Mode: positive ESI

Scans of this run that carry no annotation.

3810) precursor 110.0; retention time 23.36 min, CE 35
89.6:100 98.4:13

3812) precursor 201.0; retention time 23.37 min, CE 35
155.0:100 159.9:16 183.1:6 185.8:15

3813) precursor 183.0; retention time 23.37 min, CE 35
139.0:4 142.1:100

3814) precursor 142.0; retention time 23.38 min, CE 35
97.9:100 113.9:6

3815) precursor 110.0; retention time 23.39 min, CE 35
89.7:100 98.4:14

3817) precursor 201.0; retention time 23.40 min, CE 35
155.0:100 159.9:16 183.0:6 185.8:17

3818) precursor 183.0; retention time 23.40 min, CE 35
139.0:6 141.9:100

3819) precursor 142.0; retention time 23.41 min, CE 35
97.9:100 113.9:7

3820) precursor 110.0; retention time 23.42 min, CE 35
89.7:100 98.3:13

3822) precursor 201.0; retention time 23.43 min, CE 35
155.0:100 160.0:15 183.1:6 185.8:18

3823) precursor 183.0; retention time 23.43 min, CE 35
139.0:4 142.0:100

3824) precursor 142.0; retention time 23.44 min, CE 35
97.9:100 113.9:7

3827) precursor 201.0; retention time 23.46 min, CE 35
155.0:100 159.9:13 182.9:5 185.7:18

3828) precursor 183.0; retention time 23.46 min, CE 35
139.0:6 141.9:100

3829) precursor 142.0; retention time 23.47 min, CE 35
97.9:100 113.9:7

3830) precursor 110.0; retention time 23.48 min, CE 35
89.6:100 98.4:16

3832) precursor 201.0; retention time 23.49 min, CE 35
155.0:100 160.0:12 183.0:6 185.8:18

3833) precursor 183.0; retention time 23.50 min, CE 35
139.0:6 141.9:100

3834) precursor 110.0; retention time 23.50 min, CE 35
89.5:100 98.4:21

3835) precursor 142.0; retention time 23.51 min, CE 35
97.9:100 114.0:8 121.5:3 124.1:3

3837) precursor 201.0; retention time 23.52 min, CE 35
154.9:100 160.0:11 182.9:5 185.8:18

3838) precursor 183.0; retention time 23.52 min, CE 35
139.0:7 142.0:100

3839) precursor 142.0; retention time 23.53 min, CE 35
97.9:100 113.9:8 121.4:4 124.0:4

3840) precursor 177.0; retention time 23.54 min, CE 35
134.9:100 135.9:5 149.0:10 159.0:12 168.7:15

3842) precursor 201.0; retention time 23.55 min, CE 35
155.0:100 159.9:13 183.1:4 185.8:17

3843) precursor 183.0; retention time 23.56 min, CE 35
139.0:6 141.9:100

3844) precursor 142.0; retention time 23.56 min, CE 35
97.9:100 114.0:7 121.4:4 124.0:3

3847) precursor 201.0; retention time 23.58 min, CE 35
155.0:100 160.0:10 183.0:5 185.8:18

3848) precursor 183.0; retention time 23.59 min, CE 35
139.0:6 141.9:100

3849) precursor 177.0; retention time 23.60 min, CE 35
135.0:100 135.9:5 149.0:12 156.4:3 159.0:15 168.7:13
